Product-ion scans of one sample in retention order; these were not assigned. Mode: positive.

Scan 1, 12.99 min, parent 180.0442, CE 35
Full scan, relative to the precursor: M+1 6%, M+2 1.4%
* m/z 116.9885 intensité 56
* m/z 134.9989 intensité 930
* m/z 153.0094 intensité 999
* m/z 158.0148 intensité 342
* m/z 176.0254 intensité 525

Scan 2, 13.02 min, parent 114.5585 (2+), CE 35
* m/z 55.0549 intensité 126
* m/z 58.0659 intensité 50
* m/z 61.5528 intensité 41
* m/z 61.5769 intensité 54
* m/z 64.2550 intensité 37
* m/z 69.0705 intensité 200
* m/z 70.0657 intensité 116
* m/z 72.0814 intensité 999
* m/z 75.7828 intensité 46
* m/z 79.0548 intensité 152
* m/z 79.1228 intensité 49
* m/z 81.7658 intensité 44
* m/z 85.0765 intensité 52
* m/z 86.7299 intensité 49
* m/z 96.0811 intensité 118
* m/z 97.0844 intensité 71
* m/z 98.0970 intensité 127
* m/z 100.6218 intensité 54
* m/z 132.9659 intensité 136
* m/z 135.3103 intensité 45
* m/z 150.9765 intensité 375
* m/z 168.9868 intensité 90
* m/z 179.4188 intensité 42
* m/z 180.0280 intensité 50
* m/z 180.7525 intensité 40
* m/z 183.8677 intensité 44
* m/z 219.3721 intensité 173

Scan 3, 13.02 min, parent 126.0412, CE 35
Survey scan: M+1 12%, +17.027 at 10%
* m/z 82.9031 intensité 120
* m/z 84.9276 intensité 155
* m/z 101.0253 intensité 711
* m/z 102.0222 intensité 999
* m/z 103.0194 intensité 181
* m/z 103.0255 intensité 797
* m/z 103.9760 intensité 121
* m/z 119.0358 intensité 435
* m/z 120.0327 intensité 774
* m/z 120.1546 intensité 98
* m/z 121.0151 intensité 678
* m/z 121.0294 intensité 165
* m/z 121.0358 intensité 433
* m/z 124.0412 intensité 124

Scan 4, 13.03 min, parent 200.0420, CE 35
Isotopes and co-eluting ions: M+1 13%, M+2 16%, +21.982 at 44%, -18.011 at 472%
* m/z 56.0638 intensité 127
* m/z 70.0804 intensité 101
* m/z 73.0107 intensité 112
* m/z 73.0127 intensité 110
* m/z 73.0964 intensité 172
* m/z 74.0971 intensité 102
* m/z 132.0518 intensité 107
* m/z 132.9659 intensité 172
* m/z 134.9988 intensité 120
* m/z 135.9999 intensité 631
* m/z 136.9734 intensité 100
* m/z 150.9765 intensité 260
* m/z 152.9740 intensité 319
* m/z 153.0096 intensité 177
* m/z 154.0103 intensité 608
* m/z 159.0160 intensité 461
* m/z 170.9849 intensité 119
* m/z 176.0252 intensité 115
* m/z 176.9509 intensité 147
* m/z 176.9814 intensité 123
* m/z 177.0185 intensité 163
* m/z 177.0262 intensité 999
* m/z 183.0072 intensité 108
* m/z 194.9867 intensité 624

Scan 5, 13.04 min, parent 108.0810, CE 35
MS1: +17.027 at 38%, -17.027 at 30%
* m/z 50.0911 intensité 17
* m/z 85.6596 intensité 16
* m/z 85.7338 intensité 16
* m/z 92.9350 intensité 15
* m/z 108.0811 intensité 999

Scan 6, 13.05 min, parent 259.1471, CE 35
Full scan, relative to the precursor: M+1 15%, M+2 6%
* m/z 52.9416 intensité 75
* m/z 58.9862 intensité 60
* m/z 96.0814 intensité 68
* m/z 147.1162 intensité 79
* m/z 209.9674 intensité 135
* m/z 212.9609 intensité 230
* m/z 212.9761 intensité 999
* m/z 215.9518 intensité 342
* m/z 215.9644 intensité 144
* m/z 217.1582 intensité 119
* m/z 220.9956 intensité 60
* m/z 231.1739 intensité 75
* m/z 235.9919 intensité 923
* m/z 241.1566 intensité 61

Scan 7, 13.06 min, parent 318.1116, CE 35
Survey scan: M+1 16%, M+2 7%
* m/z 59.0325 intensité 23
* m/z 127.0008 intensité 25
* m/z 128.0557 intensité 43
* m/z 144.9090 intensité 22
* m/z 146.0662 intensité 29
* m/z 201.0071 intensité 48
* m/z 208.0243 intensité 21
* m/z 219.0173 intensité 113
* m/z 220.8398 intensité 42
* m/z 220.8510 intensité 56
* m/z 230.0331 intensité 136
* m/z 248.0435 intensité 522
* m/z 254.0329 intensité 245
* m/z 268.0493 intensité 83
* m/z 270.0641 intensité 188
* m/z 271.0587 intensité 23
* m/z 271.2782 intensité 27
* m/z 272.0435 intensité 133
* m/z 272.0800 intensité 180
* m/z 277.0854 intensité 54
* m/z 286.0596 intensité 78
* m/z 288.0750 intensité 149
* m/z 290.0903 intensité 764
* m/z 293.0800 intensité 56
* m/z 295.0957 intensité 740
* m/z 307.2541 intensité 21
* m/z 313.1062 intensité 999
* m/z 318.1120 intensité 209

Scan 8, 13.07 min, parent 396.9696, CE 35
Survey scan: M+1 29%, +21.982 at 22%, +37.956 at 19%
* m/z 50.9005 intensité 331
* m/z 103.9318 intensité 405
* m/z 110.8928 intensité 360
* m/z 136.8886 intensité 403
* m/z 192.9893 intensité 819
* m/z 210.9997 intensité 659
* m/z 211.1759 intensité 455
* m/z 216.0052 intensité 999
* m/z 221.8081 intensité 353
* m/z 239.0201 intensité 376
* m/z 251.9115 intensité 375
* m/z 294.8504 intensité 334
* m/z 326.8867 intensité 680
* m/z 370.8979 intensité 616

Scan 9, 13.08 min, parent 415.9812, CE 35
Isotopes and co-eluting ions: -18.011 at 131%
* m/z 68.0284 intensité 175
* m/z 117.8773 intensité 175
* m/z 153.9503 intensité 182
* m/z 169.7894 intensité 175
* m/z 217.1463 intensité 999
* m/z 217.1591 intensité 275
* m/z 252.9776 intensité 502
* m/z 271.7178 intensité 255
* m/z 275.9929 intensité 186
* m/z 318.9200 intensité 211
* m/z 352.2773 intensité 189

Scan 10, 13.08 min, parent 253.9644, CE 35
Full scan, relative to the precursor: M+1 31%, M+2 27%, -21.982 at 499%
* m/z 66.9571 intensité 37
* m/z 71.0583 intensité 31
* m/z 86.8680 intensité 30
* m/z 87.0409 intensité 34
* m/z 143.9298 intensité 37
* m/z 175.9162 intensité 39
* m/z 212.9382 intensité 999
* m/z 213.9668 intensité 569
* m/z 227.0894 intensité 35
* m/z 230.9487 intensité 988
* m/z 245.9486 intensité 35
* m/z 248.9466 intensité 557
* m/z 253.9646 intensité 236

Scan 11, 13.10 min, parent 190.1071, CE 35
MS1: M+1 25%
* m/z 53.9713 intensité 25
* m/z 62.9249 intensité 27
* m/z 70.0658 intensité 54
* m/z 89.0960 intensité 30
* m/z 98.0604 intensité 444
* m/z 116.0708 intensité 999
* m/z 149.0234 intensité 118
* m/z 190.1074 intensité 430

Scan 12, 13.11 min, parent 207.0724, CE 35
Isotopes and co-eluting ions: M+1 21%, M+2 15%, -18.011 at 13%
* m/z 79.9711 intensité 105
* m/z 82.9038 intensité 127
* m/z 90.8610 intensité 124
* m/z 100.0247 intensité 232
* m/z 118.0351 intensité 279
* m/z 120.0145 intensité 127
* m/z 121.1071 intensité 130
* m/z 143.0301 intensité 999
* m/z 161.0406 intensité 439
* m/z 166.0468 intensité 152
* m/z 180.9603 intensité 177
* m/z 198.9707 intensité 281

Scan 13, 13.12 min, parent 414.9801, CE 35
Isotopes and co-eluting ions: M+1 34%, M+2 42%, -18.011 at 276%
* m/z 81.9392 intensité 260
* m/z 119.0858 intensité 941
* m/z 120.8327 intensité 273
* m/z 121.1150 intensité 250
* m/z 138.1243 intensité 260
* m/z 145.0012 intensité 248
* m/z 177.9676 intensité 325
* m/z 202.8882 intensité 268
* m/z 205.1951 intensité 287
* m/z 251.9809 intensité 999
* m/z 271.9979 intensité 323
* m/z 316.9502 intensité 302
* m/z 347.8706 intensité 295

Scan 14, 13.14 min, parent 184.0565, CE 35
* m/z 96.0812 intensité 28
* m/z 98.0968 intensité 35
* m/z 100.0246 intensité 32
* m/z 101.9504 intensité 47
* m/z 106.1425 intensité 27
* m/z 110.0713 intensité 37
* m/z 117.0512 intensité 137
* m/z 118.0352 intensité 128
* m/z 119.9879 intensité 186
* m/z 135.0615 intensité 174
* m/z 135.9995 intensité 33
* m/z 136.0453 intensité 94
* m/z 136.9964 intensité 237
* m/z 137.9710 intensité 30
* m/z 137.9975 intensité 999
* m/z 143.0035 intensité 47
* m/z 143.0301 intensité 70
* m/z 154.0103 intensité 36
* m/z 155.0067 intensité 334
* m/z 155.9814 intensité 42
* m/z 156.0078 intensité 786
* m/z 160.0128 intensité 67
* m/z 161.0133 intensité 337
* m/z 161.0408 intensité 260
* m/z 167.1284 intensité 31
* m/z 178.0229 intensité 116
* m/z 179.0237 intensité 455
* m/z 179.0512 intensité 82

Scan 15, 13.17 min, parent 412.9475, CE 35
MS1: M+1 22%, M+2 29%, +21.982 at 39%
* m/z 167.1552 intensité 237
* m/z 167.9107 intensité 240
* m/z 180.0724 intensité 301
* m/z 190.9559 intensité 341
* m/z 208.9669 intensité 329
* m/z 226.8734 intensité 272
* m/z 252.9778 intensité 999
* m/z 275.9931 intensité 616
* m/z 276.7348 intensité 279
* m/z 293.9576 intensité 361
* m/z 338.3842 intensité 332
* m/z 340.2668 intensité 285
* m/z 348.2222 intensité 316

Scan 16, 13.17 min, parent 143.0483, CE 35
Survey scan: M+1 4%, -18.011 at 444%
* m/z 60.9584 intensité 382
* m/z 73.0451 intensité 149
* m/z 100.1126 intensité 216
* m/z 102.0221 intensité 175
* m/z 108.0261 intensité 135
* m/z 114.1154 intensité 286
* m/z 118.0350 intensité 254
* m/z 119.9878 intensité 329
* m/z 120.0237 intensité 153
* m/z 120.0327 intensité 234
* m/z 137.9983 intensité 999

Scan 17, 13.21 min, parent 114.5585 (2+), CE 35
* m/z 55.0550 intensité 105
* m/z 58.0659 intensité 54
* m/z 65.2040 intensité 43
* m/z 69.0704 intensité 105
* m/z 72.0814 intensité 999
* m/z 79.0548 intensité 102
* m/z 79.2747 intensité 56
* m/z 79.4084 intensité 47
* m/z 81.8089 intensité 55
* m/z 83.4224 intensité 48
* m/z 85.0765 intensité 77
* m/z 86.0606 intensité 69
* m/z 86.0843 intensité 51
* m/z 96.0810 intensité 116
* m/z 97.0654 intensité 80
* m/z 97.0845 intensité 75
* m/z 98.0968 intensité 167
* m/z 100.2984 intensité 59
* m/z 103.9393 intensité 49
* m/z 123.6859 intensité 44
* m/z 126.7324 intensité 45
* m/z 132.9658 intensité 114
* m/z 146.4017 intensité 43
* m/z 150.9762 intensité 288
* m/z 160.1690 intensité 47
* m/z 168.9872 intensité 48
* m/z 214.2193 intensité 269
* m/z 214.2323 intensité 364

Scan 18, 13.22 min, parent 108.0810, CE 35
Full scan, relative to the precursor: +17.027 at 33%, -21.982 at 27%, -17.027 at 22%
* m/z 70.0791 intensité 16
* m/z 70.0959 intensité 17
* m/z 108.0811 intensité 999

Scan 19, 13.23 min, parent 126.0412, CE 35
* m/z 84.9275 intensité 113
* m/z 101.0254 intensité 650
* m/z 102.0222 intensité 999
* m/z 103.0257 intensité 656
* m/z 119.0359 intensité 328
* m/z 120.0327 intensité 458
* m/z 121.0152 intensité 409
* m/z 121.0297 intensité 85
* m/z 121.0359 intensité 548

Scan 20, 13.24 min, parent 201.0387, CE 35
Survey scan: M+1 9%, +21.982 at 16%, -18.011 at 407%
* m/z 58.9456 intensité 102
* m/z 136.9587 intensité 401
* m/z 136.9963 intensité 461
* m/z 147.9573 intensité 89
* m/z 153.0096 intensité 163
* m/z 154.9626 intensité 182
* m/z 154.9691 intensité 999
* m/z 155.0066 intensité 531
* m/z 160.0121 intensité 460
* m/z 172.9725 intensité 228
* m/z 172.9799 intensité 335
* m/z 178.0226 intensité 770
* m/z 195.9877 intensité 227
* m/z 195.9967 intensité 164
* m/z 196.0121 intensité 164
* m/z 201.0388 intensité 220

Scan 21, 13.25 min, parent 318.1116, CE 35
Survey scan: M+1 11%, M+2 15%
* m/z 77.0091 intensité 23
* m/z 104.1363 intensité 25
* m/z 128.0560 intensité 23
* m/z 146.0665 intensité 22
* m/z 201.0065 intensité 76
* m/z 216.0294 intensité 69
* m/z 216.0430 intensité 79
* m/z 219.0173 intensité 98
* m/z 230.0328 intensité 148
* m/z 248.0436 intensité 454
* m/z 254.0330 intensité 227
* m/z 268.0484 intensité 80
* m/z 270.0644 intensité 215
* m/z 271.0602 intensité 25
* m/z 272.0434 intensité 187
* m/z 272.0800 intensité 180
* m/z 277.0866 intensité 32
* m/z 286.0589 intensité 60
* m/z 288.0749 intensité 189
* m/z 290.0903 intensité 724
* m/z 295.0958 intensité 734
* m/z 301.9964 intensité 28
* m/z 313.1063 intensité 999
* m/z 318.1119 intensité 164

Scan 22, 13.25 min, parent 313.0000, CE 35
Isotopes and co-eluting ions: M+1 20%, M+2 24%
* m/z 91.0548 intensité 999
* m/z 123.0403 intensité 110
* m/z 134.9984 intensité 233
* m/z 149.0231 intensité 353
* m/z 153.0092 intensité 348
* m/z 158.0148 intensité 615
* m/z 176.0255 intensité 669
* m/z 181.0309 intensité 244
* m/z 193.1332 intensité 147
* m/z 199.0415 intensité 392
* m/z 217.0192 intensité 307
* m/z 217.0325 intensité 379
* m/z 286.9063 intensité 317
* m/z 289.9257 intensité 195
* m/z 289.9412 intensité 217
* m/z 304.9163 intensité 301
* m/z 307.9382 intensité 384

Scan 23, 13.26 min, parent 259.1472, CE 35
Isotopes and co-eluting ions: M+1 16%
* m/z 53.0720 intensité 72
* m/z 101.8658 intensité 96
* m/z 194.9503 intensité 112
* m/z 209.9674 intensité 171
* m/z 212.9612 intensité 313
* m/z 212.9760 intensité 999
* m/z 217.1588 intensité 95
* m/z 235.9918 intensité 774

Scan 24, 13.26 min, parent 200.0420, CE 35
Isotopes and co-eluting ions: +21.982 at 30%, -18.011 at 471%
* m/z 54.9206 intensité 117
* m/z 62.0182 intensité 123
* m/z 69.9937 intensité 131
* m/z 75.1003 intensité 145
* m/z 91.0554 intensité 131
* m/z 100.0763 intensité 146
* m/z 117.9892 intensité 151
* m/z 134.9630 intensité 161
* m/z 134.9991 intensité 221
* m/z 135.9920 intensité 204
* m/z 135.9997 intensité 707
* m/z 150.9763 intensité 335
* m/z 152.9739 intensité 333
* m/z 153.0093 intensité 177
* m/z 154.0105 intensité 667
* m/z 159.0155 intensité 616
* m/z 170.9844 intensité 165
* m/z 171.9760 intensité 149
* m/z 176.9505 intensité 170
* m/z 177.0262 intensité 999
* m/z 194.9864 intensité 629

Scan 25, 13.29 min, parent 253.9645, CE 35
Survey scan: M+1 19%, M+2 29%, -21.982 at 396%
* m/z 59.9072 intensité 35
* m/z 63.9756 intensité 30
* m/z 86.8884 intensité 30
* m/z 212.9381 intensité 868
* m/z 224.9623 intensité 35
* m/z 230.9485 intensité 999
* m/z 248.9466 intensité 489
* m/z 253.9645 intensité 197

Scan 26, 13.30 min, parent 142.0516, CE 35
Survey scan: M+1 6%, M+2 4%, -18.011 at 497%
* m/z 96.0529 intensité 248
* m/z 101.0253 intensité 130
* m/z 119.0358 intensité 110
* m/z 126.8672 intensité 118
* m/z 136.9964 intensité 999
* m/z 137.0017 intensité 172
* m/z 138.1837 intensité 94

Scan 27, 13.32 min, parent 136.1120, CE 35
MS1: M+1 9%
* m/z 121.0888 intensité 19
* m/z 136.1120 intensité 999

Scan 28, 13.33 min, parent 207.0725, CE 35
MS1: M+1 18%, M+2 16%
* m/z 53.9245 intensité 99
* m/z 75.0411 intensité 129
* m/z 76.0412 intensité 111
* m/z 91.0124 intensité 93
* m/z 100.0247 intensité 358
* m/z 123.0396 intensité 118
* m/z 143.0300 intensité 999
* m/z 152.0582 intensité 102
* m/z 161.0406 intensité 379
* m/z 166.0458 intensité 152
* m/z 198.9708 intensité 212

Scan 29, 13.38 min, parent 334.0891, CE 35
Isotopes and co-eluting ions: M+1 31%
* m/z 81.0704 intensité 61
* m/z 91.0214 intensité 50
* m/z 99.0916 intensité 46
* m/z 121.9560 intensité 46
* m/z 124.8332 intensité 47
* m/z 138.9790 intensité 45
* m/z 267.9604 intensité 51
* m/z 286.0417 intensité 104
* m/z 288.0571 intensité 999
* m/z 303.9900 intensité 48
* m/z 304.0497 intensité 52
* m/z 306.0677 intensité 787
* m/z 309.0588 intensité 45
* m/z 311.0726 intensité 158
* m/z 329.0840 intensité 69

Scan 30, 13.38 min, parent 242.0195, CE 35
* m/z 89.0941 intensité 53
* m/z 102.1010 intensité 61
* m/z 151.9772 intensité 89
* m/z 174.9557 intensité 63
* m/z 180.1748 intensité 82
* m/z 194.9867 intensité 198
* m/z 195.9610 intensité 101
* m/z 195.9876 intensité 977
* m/z 212.9978 intensité 255
* m/z 213.9981 intensité 999
* m/z 216.9689 intensité 63
* m/z 218.9664 intensité 532
* m/z 219.0036 intensité 459
* m/z 226.1802 intensité 72
* m/z 230.0767 intensité 50
* m/z 237.0144 intensité 345
* m/z 242.0195 intensité 76

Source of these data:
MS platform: Q Exactive
Sample: run type: blank; method: HILIC positive mode DDA
Project: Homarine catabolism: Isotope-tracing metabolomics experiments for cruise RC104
